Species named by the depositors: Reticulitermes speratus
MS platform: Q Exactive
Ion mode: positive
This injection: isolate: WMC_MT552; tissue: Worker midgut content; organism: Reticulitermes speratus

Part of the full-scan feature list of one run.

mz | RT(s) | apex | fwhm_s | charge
286.9266 | 1084 | 2.2e4 | 64 | -
303.2895 | 1085 | 3.0e4 | 14 | -
524.3714 | 1087 | 8.3e4 | 12 | -
307.9769 | 1087 | 2.5e4 | 12 | -
834.2400 | 1087 | 2.4e4 | 67 | -
295.1490 | 1087 | 2.4e4 | 44 | -
497.3263 | 1089 | 3.2e4 | 27 | -
435.3195 | 1091 | 5.8e4 | 12 | -
451.2932 | 1091 | 2.3e4 | 8 | -
327.9193 | 1094 | 3.0e4 | 71 | -
794.3246 | 1097 | 2.8e4 | 44 | -
236.9569 | 1097 | 2.1e4 | 11 | -
308.0130 | 1098 | 2.7e4 | 50 | -
377.0185 | 1098 | 2.4e4 | 28 | -
635.4116 | 1100 | 7.3e4 | 47 | -
318.9438 | 1100 | 2.1e4 | 17 | -
422.3630 | 1102 | 7.1e4 | 10 | -
514.3530 | 1102 | 4.1e4 | 39 | -
364.3421 | 1106 | 3.1e4 | 10 | -
681.2530 | 1106 | 2.8e4 | 116 | -
292.0283 | 1106 | 2.5e4 | 33 | -
295.1495 | 1106 | 2.2e4 | 32 | -
474.1356 | 1107 | 3.2e4 | 45 | -
291.9905 | 1107 | 3.1e4 | 92 | -
311.0132 | 1107 | 3.1e4 | 79 | -
917.5729 | 1107 | 2.3e4 | 47 | -
289.0626 | 1107 | 2.1e4 | 90 | -
345.9399 | 1111 | 2.5e4 | 35 | -
513.8425 | 1112 | 2.9e4 | 38 | -
482.3241 | 1113 | 5.8e4 | 12 | -
441.2524 | 1113 | 5.3e4 | 10 | -
527.3556 | 1113 | 4.7e4 | 11 | -
522.4003 | 1113 | 4.1e4 | 13 | -
410.2113 | 1115 | 3.7e4 | 8 | -
358.9954 | 1118 | 2.6e4 | 47 | -
512.3308 | 1120 | 3.3e4 | 10 | -
401.7634 | 1120 | 2.4e4 | 26 | -
433.2146 | 1121 | 2.2e4 | 50 | -
373.9008 | 1121 | 2.2e4 | 18 | -
420.3837 | 1123 | 5.0e4 | 28 | -
326.9197 | 1125 | 2.1e4 | 27 | -
687.2013 | 1127 | 2.5e4 | 64 | -
702.4707 | 1127 | 2.4e4 | 16 | -
555.3539 | 1127 | 2.2e4 | 26 | -
463.4260 | 1129 | 7.4e4 | 11 | 1
387.9518 | 1129 | 2.3e4 | 45 | -
653.4150 | 1129 | 2.3e4 | 15 | -
357.8775 | 1129 | 2.2e4 | 26 | -
828.5171 | 1130 | 2.6e4 | 21 | -
302.9714 | 1132 | 3.5e4 | 103 | -
304.2662 | 1136 | 4.4e4 | 42 | -
315.1414 | 1141 | 2.4e4 | 173 | -
327.9042 | 1141 | 2.2e4 | 14 | -
471.1428 | 1144 | 3.0e4 | 8 | -
471.3263 | 1146 | 5.9e4 | 11 | -
337.1673 | 1146 | 5.6e4 | 10 | -
403.1551 | 1146 | 3.7e4 | 11 | -
376.1933 | 1146 | 3.6e4 | 10 | -
277.9100 | 1146 | 2.3e4 | 171 | -
346.9844 | 1146 | 2.2e4 | 30 | -
554.1768 | 1147 | 2.2e4 | 13 | -
307.2560 | 1147 | 2.2e4 | 13 | -
414.2696 | 1149 | 2.7e4 | 101 | -
676.2980 | 1149 | 2.6e4 | 75 | -
317.9356 | 1149 | 2.4e4 | 24 | -
392.9937 | 1149 | 2.3e4 | 46 | -
404.1587 | 1149 | 2.2e4 | 10 | -
309.0554 | 1149 | 2.2e4 | 26 | -
255.2319 | 1151 | 2.4e4 | 53 | -
441.2523 | 1154 | 2.9e4 | 10 | -
873.5461 | 1154 | 2.5e4 | 36 | -
378.9779 | 1154 | 2.3e4 | 60 | -
476.3715 | 1156 | 6.2e4 | 10 | -
476.3067 | 1156 | 2.8e4 | 142 | -
352.9165 | 1156 | 2.1e4 | 10 | -
386.2537 | 1157 | 2.5e4 | 44 | -
239.1641 | 1157 | 2.4e4 | 129 | -
318.2275 | 1161 | 2.7e4 | 75 | -
254.2115 | 1161 | 2.2e4 | 15 | -
555.3539 | 1162 | 2.5e4 | 21 | -
251.0008 | 1162 | 2.3e4 | 100 | -
422.2901 | 1162 | 2.2e4 | 18 | -
373.9629 | 1164 | 3.7e4 | 96 | -
379.0976 | 1164 | 2.5e4 | 38 | -
335.9709 | 1164 | 2.3e4 | 149 | -
256.2271 | 1164 | 2.3e4 | 22 | -
295.1491 | 1164 | 2.3e4 | 54 | -
304.2301 | 1169 | 4.8e4 | 259 | -
702.5364 | 1171 | 2.1e4 | 29 | -
295.0036 | 1179 | 8.5e4 | 1085 | -
271.2267 | 1179 | 7.3e4 | 12 | -
270.2427 | 1179 | 2.5e4 | 12 | -
238.0151 | 1179 | 2.5e4 | 18 | -
242.2115 | 1179 | 2.5e4 | 10 | -
784.4901 | 1179 | 2.4e4 | 17 | -
262.0691 | 1179 | 2.2e4 | 61 | -
480.2343 | 1179 | 2.2e4 | 12 | -
226.1802 | 1180 | 7.5e4 | 10 | -
244.1907 | 1180 | 6.7e4 | 12 | -
250.1778 | 1180 | 4.1e4 | 10 | -
653.4148 | 1180 | 2.6e4 | 54 | -
288.9930 | 1180 | 2.5e4 | 102 | -
243.1955 | 1180 | 2.5e4 | 9 | -
326.9958 | 1180 | 2.2e4 | 52 | -
304.2664 | 1182 | 4.8e4 | 55 | -
605.4292 | 1185 | 3.1e4 | 11 | -
302.9340 | 1187 | 4.9e4 | 11 | -
345.9398 | 1187 | 2.7e4 | 83 | -
380.9486 | 1187 | 2.7e4 | 107 | -
311.9457 | 1187 | 2.3e4 | 141 | -
828.5166 | 1187 | 2.2e4 | 25 | -
436.3789 | 1188 | 2.3e4 | 12 | -
716.4863 | 1190 | 4.8e4 | 23 | -
422.3628 | 1193 | 2.3e4 | 17 | -
236.9571 | 1197 | 2.2e4 | 12 | -
490.3176 | 1199 | 5.3e4 | 21 | -
439.3533 | 1199 | 3.4e4 | 7 | -
285.2980 | 1199 | 2.8e4 | 25 | -
565.3630 | 1200 | 2.7e4 | 22 | -
246.1700 | 1200 | 2.7e4 | 32 | -
761.2209 | 1200 | 2.5e4 | 35 | -
308.0131 | 1200 | 2.2e4 | 71 | -
533.8429 | 1202 | 3.6e4 | 26 | -
794.3250 | 1202 | 2.3e4 | 41 | -
406.3291 | 1204 | 6.9e4 | 49 | -
321.2060 | 1204 | 2.3e4 | 46 | -
422.3030 | 1205 | 5.6e4 | 49 | -
452.3218 | 1207 | 2.4e4 | 14 | -
339.3450 | 1208 | 4.6e4 | 48 | -
276.1209 | 1208 | 2.3e4 | 69 | -
614.4838 | 1210 | 2.8e4 | 34 | -
293.9614 | 1211 | 2.7e4 | 194 | -
304.2336 | 1214 | 2.8e4 | 21 | -
456.4047 | 1216 | 2.3e4 | 11 | -
294.8668 | 1218 | 2.2e4 | 74 | -
466.3295 | 1220 | 3.6e4 | 14 | -
429.4053 | 1220 | 3.0e4 | 37 | -
679.3343 | 1222 | 2.4e4 | 41 | -
387.9519 | 1224 | 2.2e4 | 65 | -
658.5105 | 1225 | 2.6e4 | 102 | -
256.2271 | 1226 | 3.2e4 | 11 | -
318.1532 | 1226 | 3.2e4 | 47 | -
555.3535 | 1226 | 2.7e4 | 28 | -
422.2902 | 1226 | 2.2e4 | 20 | -
788.6105 | 1226 | 2.2e4 | 11 | -
325.2920 | 1230 | 1.3e5 | 114 | -
437.4104 | 1230 | 3.9e4 | 9 | -
309.9482 | 1230 | 2.4e4 | 221 | -
383.3632 | 1231 | 3.4e4 | 12 | -
401.7633 | 1231 | 2.3e4 | 13 | -
373.2883 | 1232 | 6.7e4 | 10 | 1
222.1700 | 1232 | 2.4e4 | 49 | -
676.2979 | 1234 | 2.2e4 | 39 | -
357.8775 | 1236 | 2.6e4 | 14 | -
681.2532 | 1236 | 2.5e4 | 28 | -
326.2953 | 1238 | 2.7e4 | 11 | -
372.2663 | 1238 | 2.1e4 | 7 | -
269.2474 | 1238 | 2.1e4 | 11 | -
834.2394 | 1240 | 3.0e4 | 149 | -
241.2037 | 1240 | 2.1e4 | 52 | -
359.9937 | 1241 | 5.9e4 | 100 | -
373.9007 | 1241 | 3.1e4 | 25 | -
573.9006 | 1243 | 1.2e5 | 13 | -
350.9824 | 1243 | 1.1e5 | 9 | -
220.0393 | 1243 | 1.0e5 | 17 | -
393.0656 | 1243 | 9.6e4 | 7 | -
378.9780 | 1243 | 8.7e4 | 11 | -
294.1488 | 1243 | 7.8e4 | 13 | -
317.9354 | 1243 | 6.2e4 | 9 | -
377.0184 | 1243 | 5.9e4 | 16 | -
364.9864 | 1243 | 4.1e4 | 19 | -
555.8544 | 1243 | 3.6e4 | 19 | -
513.8424 | 1243 | 3.6e4 | 20 | -
452.8732 | 1243 | 3.3e4 | 24 | -
262.0691 | 1243 | 3.2e4 | 11 | -
273.1849 | 1243 | 3.2e4 | 160 | -
259.0713 | 1243 | 3.0e4 | 16 | -
392.9938 | 1243 | 2.9e4 | 48 | -
349.9972 | 1243 | 2.9e4 | 42 | -
238.0500 | 1243 | 2.4e4 | 19 | -
420.3191 | 1243 | 2.2e4 | 86 | -
279.0934 | 1245 | 9.0e4 | 2157 | -
270.2426 | 1245 | 3.0e4 | 12 | -
687.2019 | 1245 | 2.6e4 | 50 | -
784.4902 | 1245 | 2.4e4 | 49 | -
276.1209 | 1245 | 2.3e4 | 7 | -
266.1228 | 1245 | 2.3e4 | 31 | -
226.1802 | 1247 | 7.2e4 | 11 | -
271.2267 | 1247 | 6.3e4 | 12 | -
250.1778 | 1247 | 3.5e4 | 12 | -
342.2638 | 1247 | 2.7e4 | 33 | -
243.1955 | 1247 | 2.6e4 | 17 | -
386.3265 | 1248 | 5.2e4 | 11 | -
328.3209 | 1248 | 2.6e4 | 6 | -
379.7503 | 1248 | 2.4e4 | 28 | -
491.4574 | 1250 | 1.0e5 | 12 | 1
436.3787 | 1250 | 6.6e4 | 19 | -
678.4708 | 1253 | 1.2e5 | 24 | 1
474.1357 | 1253 | 3.8e4 | 43 | -
356.0757 | 1253 | 2.5e4 | 62 | -
234.9466 | 1253 | 2.3e4 | 44 | -
355.2844 | 1253 | 2.3e4 | 36 | -
298.8777 | 1253 | 2.3e4 | 36 | -
307.2562 | 1257 | 2.1e4 | 26 | -
463.4259 | 1260 | 6.6e4 | 9 | 1
345.9396 | 1260 | 2.4e4 | 58 | -
304.2628 | 1262 | 2.6e4 | 14 | -
434.8530 | 1262 | 2.5e4 | 24 | -
306.8943 | 1264 | 2.7e4 | 186 | -
254.8811 | 1264 | 2.4e4 | 70 | -
387.9518 | 1265 | 2.5e4 | 26 | -
388.3423 | 1267 | 2.7e4 | 50 | -
381.8408 | 1267 | 2.6e4 | 30 | -
328.9151 | 1267 | 2.2e4 | 64 | -
477.2233 | 1269 | 3.9e4 | 79 | -
290.9125 | 1269 | 3.8e4 | 96 | -
330.9766 | 1269 | 2.9e4 | 81 | -
323.9316 | 1269 | 2.8e4 | 114 | -
562.3506 | 1270 | 2.7e4 | 9 | -
435.3944 | 1270 | 2.6e4 | 22 | -
447.2300 | 1270 | 2.4e4 | 21 | -
372.8829 | 1270 | 2.4e4 | 203 | -
628.1953 | 1274 | 9.6e4 | 17 | 1
395.2767 | 1274 | 2.9e4 | 40 | -
723.3605 | 1274 | 2.3e4 | 37 | -
425.9144 | 1277 | 3.6e4 | 16 | -
255.2317 | 1277 | 2.4e4 | 74 | -
432.3838 | 1277 | 2.3e4 | 7 | -
336.9093 | 1279 | 2.3e4 | 54 | -
334.3103 | 1282 | 1.2e5 | 11 | -
355.2843 | 1282 | 2.8e4 | 13 | -
702.5371 | 1282 | 2.4e4 | 16 | -
329.1206 | 1284 | 5.0e4 | 248 | -
428.2951 | 1284 | 3.9e4 | 9 | -
589.2485 | 1284 | 3.8e4 | 12 | -
512.3307 | 1284 | 3.5e4 | 26 | -
397.2158 | 1284 | 3.5e4 | 8 | -
518.4058 | 1284 | 3.3e4 | 9 | -
513.8424 | 1284 | 2.9e4 | 82 | -
506.1915 | 1284 | 2.8e4 | 9 | -
315.1414 | 1284 | 2.7e4 | 46 | -
469.3062 | 1284 | 2.6e4 | 9 | -
335.9710 | 1284 | 2.5e4 | 60 | -
385.2196 | 1284 | 2.2e4 | 34 | -
636.4238 | 1287 | 1.0e5 | 24 | 1
395.2203 | 1287 | 8.8e4 | 11 | -
452.2696 | 1287 | 6.2e4 | 11 | 1
304.2661 | 1287 | 4.9e4 | 112 | -
393.2199 | 1287 | 4.8e4 | 9 | -
411.2424 | 1287 | 3.0e4 | 9 | -
555.3536 | 1287 | 2.8e4 | 24 | -
232.0061 | 1287 | 2.5e4 | 11 | -
328.0113 | 1287 | 2.5e4 | 66 | -
455.2560 | 1288 | 2.5e4 | 9 | -
297.0824 | 1288 | 2.4e4 | 108 | -
498.2616 | 1288 | 2.2e4 | 12 | -
344.3523 | 1290 | 2.4e4 | 6 | -
285.1539 | 1290 | 2.2e4 | 34 | -
761.2208 | 1291 | 3.4e4 | 29 | -
304.1908 | 1295 | 2.6e4 | 104 | -
260.1536 | 1295 | 2.3e4 | 102 | -
286.9267 | 1297 | 2.9e4 | 24 | -
274.0178 | 1297 | 2.5e4 | 64 | -
274.9752 | 1300 | 2.3e4 | 107 | -
387.9520 | 1300 | 2.2e4 | 27 | -
492.3454 | 1301 | 7.5e4 | 11 | 1
401.2619 | 1301 | 5.0e4 | 11 | 2
458.3993 | 1303 | 5.7e4 | 45 | -
251.0468 | 1304 | 2.5e4 | 21 | -
327.9195 | 1304 | 2.2e4 | 27 | -
345.9396 | 1306 | 2.8e4 | 119 | -
304.3054 | 1306 | 2.7e4 | 8 | -
687.2020 | 1307 | 2.7e4 | 32 | -
512.3308 | 1309 | 2.6e4 | 9 | -
227.2005 | 1314 | 2.8e4 | 6 | -
458.3844 | 1314 | 2.5e4 | 76 | -
614.4839 | 1319 | 3.1e4 | 56 | -
584.4315 | 1322 | 2.4e4 | 25 | -
311.0130 | 1322 | 2.2e4 | 41 | -
332.2794 | 1323 | 4.4e4 | 50 | -
274.2739 | 1323 | 2.5e4 | 24 | -
317.9358 | 1323 | 2.5e4 | 41 | -
327.3369 | 1325 | 7.4e4 | 11 | -
480.4050 | 1325 | 2.7e4 | 9 | -
441.8883 | 1325 | 2.2e4 | 39 | -
251.0369 | 1326 | 3.6e4 | 50 | -
293.2839 | 1326 | 3.2e4 | 9 | -
318.1532 | 1326 | 2.6e4 | 73 | -
486.3791 | 1328 | 7.9e4 | 29 | 1
382.2048 | 1328 | 4.3e4 | 9 | -
548.1817 | 1328 | 3.2e4 | 7 | -
676.2984 | 1328 | 2.4e4 | 72 | -
262.0690 | 1328 | 2.3e4 | 89 | -
378.2089 | 1330 | 8.3e4 | 10 | -
380.2094 | 1330 | 8.3e4 | 10 | -
423.7769 | 1330 | 6.1e4 | 7 | -
502.4105 | 1330 | 4.5e4 | 40 | -
473.1583 | 1330 | 4.1e4 | 10 | -
615.2641 | 1330 | 3.1e4 | 9 | -
489.1321 | 1330 | 2.8e4 | 9 | -
447.2301 | 1330 | 2.3e4 | 34 | -
300.0241 | 1330 | 2.2e4 | 103 | -
396.2323 | 1332 | 8.1e4 | 14 | -
499.2053 | 1332 | 4.0e4 | 45 | -
518.4056 | 1332 | 3.7e4 | 14 | -
464.2197 | 1332 | 3.4e4 | 7 | -
659.4818 | 1332 | 3.1e4 | 9 | -
476.3065 | 1332 | 2.9e4 | 76 | -
337.1965 | 1332 | 2.3e4 | 12 | -
433.2144 | 1333 | 2.7e4 | 16 | -
637.4683 | 1335 | 4.2e4 | 11 | -
512.3308 | 1335 | 2.7e4 | 39 | -
385.2198 | 1335 | 2.5e4 | 145 | -
395.2767 | 1335 | 2.3e4 | 158 | -
313.1434 | 1337 | 2.7e4 | 64 | -
241.1224 | 1337 | 2.5e4 | 60 | -
784.4907 | 1337 | 2.4e4 | 28 | -
303.2168 | 1337 | 2.1e4 | 63 | -
916.4108 | 1339 | 4.3e4 | 7 | -
357.2999 | 1339 | 3.9e4 | 115 | -
321.2059 | 1339 | 2.3e4 | 178 | -
902.8960 | 1340 | 9.4e4 | 7 | -
969.3221 | 1340 | 5.0e4 | 9 | -
266.9380 | 1340 | 4.7e4 | 98 | -
377.0185 | 1340 | 2.4e4 | 131 | -
653.4157 | 1340 | 2.2e4 | 58 | -
320.2067 | 1342 | 2.7e4 | 56 | -
289.0626 | 1342 | 2.5e4 | 23 | -
555.3538 | 1342 | 2.3e4 | 31 | -
491.4573 | 1344 | 4.1e4 | 7 | -
463.4257 | 1346 | 2.4e4 | 9 | -
318.1532 | 1350 | 2.3e4 | 155 | -
378.9778 | 1350 | 2.2e4 | 57 | -
615.9577 | 1351 | 2.6e4 | 13 | -
658.5103 | 1351 | 2.3e4 | 186 | -
279.0322 | 1353 | 2.5e4 | 164 | -
593.4416 | 1356 | 5.0e4 | 13 | -
609.3886 | 1356 | 3.6e4 | 118 | -
365.8667 | 1356 | 2.2e4 | 127 | -
401.3412 | 1357 | 2.3e4 | 16 | -
330.9157 | 1359 | 2.4e4 | 32 | -
593.9440 | 1361 | 2.7e4 | 9 | -
327.9534 | 1361 | 2.1e4 | 24 | -
549.3554 | 1362 | 3.1e4 | 35 | -
273.0946 | 1362 | 2.3e4 | 17 | -
528.4260 | 1364 | 9.2e4 | 41 | -
227.0703 | 1364 | 7.7e4 | 909 | -
565.3628 | 1364 | 2.7e4 | 57 | -
441.8886 | 1364 | 2.7e4 | 37 | -
379.0976 | 1364 | 2.4e4 | 76 | -
294.8671 | 1364 | 2.3e4 | 25 | -
356.9088 | 1364 | 2.3e4 | 25 | -
560.4524 | 1364 | 2.2e4 | 10 | -
454.2930 | 1366 | 5.8e4 | 25 | 1
282.9048 | 1366 | 3.2e4 | 48 | -
368.4249 | 1367 | 9.9e4 | 28 | 1
571.4291 | 1367 | 4.6e4 | 12 | 2
533.3815 | 1367 | 3.8e4 | 41 | -
517.3501 | 1367 | 3.1e4 | 9 | -
335.0327 | 1369 | 4.1e4 | 19 | -
357.2358 | 1369 | 3.5e4 | 16 | -
350.8925 | 1369 | 3.2e4 | 21 | -
310.3104 | 1369 | 3.2e4 | 12 | -
422.3266 | 1369 | 3.1e4 | 18 | -
425.9144 | 1369 | 2.4e4 | 106 | -
529.4294 | 1371 | 3.5e4 | 34 | -
251.1852 | 1371 | 2.7e4 | 53 | -
291.9905 | 1371 | 2.4e4 | 173 | -
458.3994 | 1373 | 3.0e4 | 51 | -
260.1535 | 1373 | 2.5e4 | 13 | -
307.2559 | 1376 | 2.2e4 | 41 | -
549.4160 | 1378 | 5.7e4 | 12 | 2
238.9072 | 1378 | 2.9e4 | 51 | -
687.2019 | 1380 | 3.0e4 | 64 | -
382.8393 | 1380 | 2.5e4 | 38 | -
335.9709 | 1380 | 2.3e4 | 116 | -
573.4713 | 1383 | 9.7e4 | 13 | 1
330.9767 | 1383 | 3.6e4 | 46 | -
589.4459 | 1383 | 3.1e4 | 9 | -
512.3950 | 1385 | 8.0e4 | 11 | -
304.2664 | 1385 | 5.0e4 | 56 | -
527.4032 | 1387 | 4.1e4 | 10 | 2
343.3027 | 1387 | 3.1e4 | 101 | -
254.8811 | 1387 | 2.7e4 | 71 | -
319.2994 | 1388 | 1.3e5 | 10 | 1
374.2817 | 1388 | 1.1e5 | 10 | -
353.3527 | 1388 | 8.4e4 | 10 | 1
358.3074 | 1388 | 3.6e4 | 12 | -
420.3189 | 1388 | 2.5e4 | 44 | -
605.4865 | 1392 | 4.9e4 | 11 | 1
256.2270 | 1394 | 2.4e4 | 19 | -
326.9972 | 1394 | 2.2e4 | 50 | -
388.3421 | 1395 | 1.3e5 | 27 | 1
239.1430 | 1395 | 2.2e4 | 33 | -
409.2716 | 1397 | 3.2e4 | 33 | -
505.3899 | 1397 | 3.2e4 | 13 | 2
794.3250 | 1397 | 2.7e4 | 20 | -
315.1414 | 1399 | 2.5e4 | 47 | -
828.5164 | 1399 | 2.4e4 | 19 | -
378.9780 | 1399 | 2.4e4 | 58 | -
